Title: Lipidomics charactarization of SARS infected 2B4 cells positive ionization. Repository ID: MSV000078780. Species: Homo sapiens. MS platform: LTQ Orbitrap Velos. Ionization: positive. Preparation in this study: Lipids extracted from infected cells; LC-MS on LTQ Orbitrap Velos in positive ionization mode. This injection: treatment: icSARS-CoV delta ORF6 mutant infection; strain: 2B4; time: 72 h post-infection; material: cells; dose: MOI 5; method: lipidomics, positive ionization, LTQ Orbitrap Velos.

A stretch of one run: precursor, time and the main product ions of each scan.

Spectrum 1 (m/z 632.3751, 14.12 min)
+++ 50-100%: 541.2754 615.3599 559.2446
++ 10-50%: 597.3159 259.1022 503.1808 393.1476 219.0385 572.3597
+ 0-10%: 485.1925 447.1141 614.3257 409.1521 337.0773 341.1584 616.0967 323.1616 437.3480

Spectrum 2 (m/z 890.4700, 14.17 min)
+++ 50-100%: 779.3956 494.2569 495.2545 705.3761
++ 10-50%: 493.2572 739.4183 873.4544 778.4185 704.3428 855.4941 738.3909 872.5342
+ 0-10%: 420.2365 570.2747 571.2767 703.3916 777.6599 421.2445 803.4892 737.3737 754.6553 844.4518 854.5142 569.3397 419.2470 691.6316

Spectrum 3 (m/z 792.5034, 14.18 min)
+++ 50-100%: 749.5198
++ 10-50%: 651.5569 607.5759
+ 0-10%: 184.0090 750.1309 705.5142 748.8974

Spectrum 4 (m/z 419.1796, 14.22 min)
+++ 50-100%: 419.1781 401.2191
++ 10-50%: 383.1868 135.0219 349.2210 363.1718 345.1832 402.2480
+ 0-10%: 317.2190 373.2850 375.3365 348.2304 359.2047 288.3037 325.2515 400.2008 402.9587 267.2117 391.2785 274.9127 303.2512 319.1994 384.2478 283.0831 119.0860 347.2965 107.0585 265.2748

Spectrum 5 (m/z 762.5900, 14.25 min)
+++ 50-100%: 184.0088 577.5231
++ 10-50%: 745.4877 184.9953 185.9952
+ 0-10%: 744.4069 378.2989 727.4606 385.2915

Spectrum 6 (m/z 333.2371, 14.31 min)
+++ 50-100%: 263.1115
++ 10-50%: 315.1790
+ 0-10%: 314.2409 233.1023 303.2528 277.1171 287.1953 305.2739 270.2523 297.1550 151.0451 249.1310 316.0569 259.2055 273.2551

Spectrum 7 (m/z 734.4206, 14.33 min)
+++ 50-100%: 717.4156 184.0138
++ 10-50%: 716.3094
+ 0-10%: 734.4273 549.4031 493.2523 725.6920 674.3516 704.4357 699.4287 185.0708

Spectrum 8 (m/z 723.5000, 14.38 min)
+++ 50-100%: 133.0850 247.2038
++ 10-50%: 248.2073 291.2299 121.0640 292.2328 147.0793 134.0883 165.0899 90.0625 103.0383 163.1103 122.0674
+ 0-10%: 177.1111 131.0695 149.0950 148.0826 166.0935 135.0797 164.1139 150.0987 209.1163 193.1204 191.1055 135.1160 178.1148 274.2220 293.2374

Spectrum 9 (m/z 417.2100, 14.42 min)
+++ 50-100%: 119.0848 120.0881
++ 10-50%: 157.0850 121.0914 347.2516 270.2771
+ 0-10%: 265.1754 417.2131 361.1534 346.9717 319.2227 173.0794 249.1443 181.0341 343.2217 199.0439 158.0882 298.3088 221.1494

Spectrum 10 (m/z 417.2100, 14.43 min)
+++ 50-100%: 119.0372 120.0300
++ 10-50%: 297.0731 399.2108 296.0830 121.0285 347.1573
+ 0-10%: 279.0729 361.1122 126.9769 157.0318 295.0625 278.0622 132.9989 400.9942 398.3164 381.1416 134.0172 127.9615 281.0826 91.0987 400.2747 408.3067 270.2261 277.0387 249.0853 248.0443 371.2202

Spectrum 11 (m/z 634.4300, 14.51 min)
+++ 50-100%: 617.4147
++ 10-50%: 574.4241 616.6118
+ 0-10%: 573.4491 618.1227

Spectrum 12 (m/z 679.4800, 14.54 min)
+++ 50-100%: 133.0850
++ 10-50%: 292.2330 291.2298 247.2039 248.2072 177.1107 165.0898 134.0883 121.0639 103.0383 147.0794 131.0693
+ 0-10%: 90.0625 166.0932 191.1057 209.1157 178.1140 273.2182 148.0824 149.0945 175.0949 210.1187 163.1105 274.2236 122.0671 290.2536 117.0903 335.2533
